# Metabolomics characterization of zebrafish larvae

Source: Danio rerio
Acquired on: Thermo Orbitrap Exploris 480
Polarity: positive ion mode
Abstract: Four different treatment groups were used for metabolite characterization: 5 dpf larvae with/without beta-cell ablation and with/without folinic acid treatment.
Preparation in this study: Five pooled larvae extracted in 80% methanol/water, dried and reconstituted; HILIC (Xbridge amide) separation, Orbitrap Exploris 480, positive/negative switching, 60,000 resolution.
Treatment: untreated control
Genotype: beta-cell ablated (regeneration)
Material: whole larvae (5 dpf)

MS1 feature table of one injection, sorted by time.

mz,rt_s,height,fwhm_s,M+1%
500.992,569,5.3e5,8,13
456.966,569,4.2e5,8,9
164.930,569,4.1e5,10,-
582.995,569,3.2e5,6,14
679.014,569,3.0e5,6,21
149.018,569,2.9e5,12,-
250.949,569,2.3e5,10,-
240.967,569,2.3e5,9,-
142.948,569,2.2e5,12,-
278.944,569,2.0e5,8,-
598.969,569,2.0e5,8,15
620.972,569,1.9e5,7,26
664.998,569,1.8e5,6,-
87.977,569,1.7e5,7,-
212.972,569,1.7e5,9,-
231.022,569,1.7e5,12,-
294.918,569,1.5e5,11,-
262.982,569,1.4e5,13,-
360.947,569,1.4e5,9,-
702.975,569,1.3e5,6,-
228.946,569,1.3e5,11,-
246.933,569,1.3e5,10,-
680.972,569,1.3e5,6,-
178.059,569,1.2e5,16,-
540.927,569,1.2e5,6,-
442.949,569,1.2e5,8,-
376.921,569,1.1e5,10,-
747.002,569,1.0e5,6,15
328.936,569,1.0e5,8,-
718.949,569,1.0e5,7,-
404.974,569,1.0e5,8,-
606.957,569,1.0e5,8,-
516.988,569,9.9e4,6,-
843.020,569,9.2e4,6,-
200.041,569,8.9e4,11,-
146.019,569,8.5e4,8,-
348.926,569,8.5e4,11,-
247.004,569,8.2e4,12,-
103.951,569,8.0e4,12,-
486.976,569,7.7e4,8,-
784.978,569,7.4e4,6,-
688.959,569,7.4e4,6,-
210.956,569,6.9e4,3,-
77.969,569,6.7e4,6,-
568.979,570,6.4e4,7,-
761.017,571,1.5e5,6,26
395.028,571,6.5e4,9,-
332.952,571,1.3e5,9,-
524.953,571,1.2e5,8,-
268.983,571,7.7e4,6,-
313.025,572,1.4e5,10,-
137.082,573,7.4e4,27,-
81.045,574,4.1e5,6,-
215.079,574,2.2e5,8,10
199.105,574,9.4e4,6,-
255.098,576,1.3e5,17,-
78.956,577,2.3e5,12,-
151.109,581,2.7e5,17,-
94.930,581,1.6e5,15,-
176.875,581,1.1e5,14,-
196.878,581,7.6e4,21,-
100.063,599,2.4e5,25,5
265.112,599,1.7e5,16,15
111.092,604,9.0e4,204,-
119.082,604,9.6e4,53,-
95.115,616,1.5e5,9,-
170.146,618,1.6e5,10,-
357.250,620,6.5e5,13,18
179.128,620,2.7e5,12,21
87.092,626,3.2e5,57,-
74.060,626,2.0e5,32,-
102.055,626,1.0e5,46,-
75.055,626,8.4e4,57,-
114.066,627,6.4e5,63,-
103.087,627,3.0e5,54,5
101.071,627,2.4e5,51,-
99.055,627,1.7e5,9,-
128.118,627,9.7e4,57,-
145.097,627,7.3e4,55,-
101.071,630,2.0e5,5,-
74.060,632,1.4e5,4,-
72.081,634,6.8e5,4,-
89.107,634,6.1e5,4,-
185.128,634,2.0e5,6,20
220.647,634,1.1e5,6,26
369.250,635,6.1e5,6,18
116.071,635,2.2e5,21,7
74.096,635,1.9e5,45,-
508.003,635,1.5e5,47,-
227.655,635,1.4e5,6,20
111.055,635,1.1e5,96,-
133.097,636,6.4e5,13,5
255.098,636,7.5e4,110,-
115.087,636,7.5e4,14,-
204.134,636,2.0e5,54,10
99.092,636,1.0e5,13,-
76.088,636,8.0e4,79,-
130.086,637,6.8e5,12,7
154.124,637,4.9e5,9,-
137.103,637,4.7e5,9,-
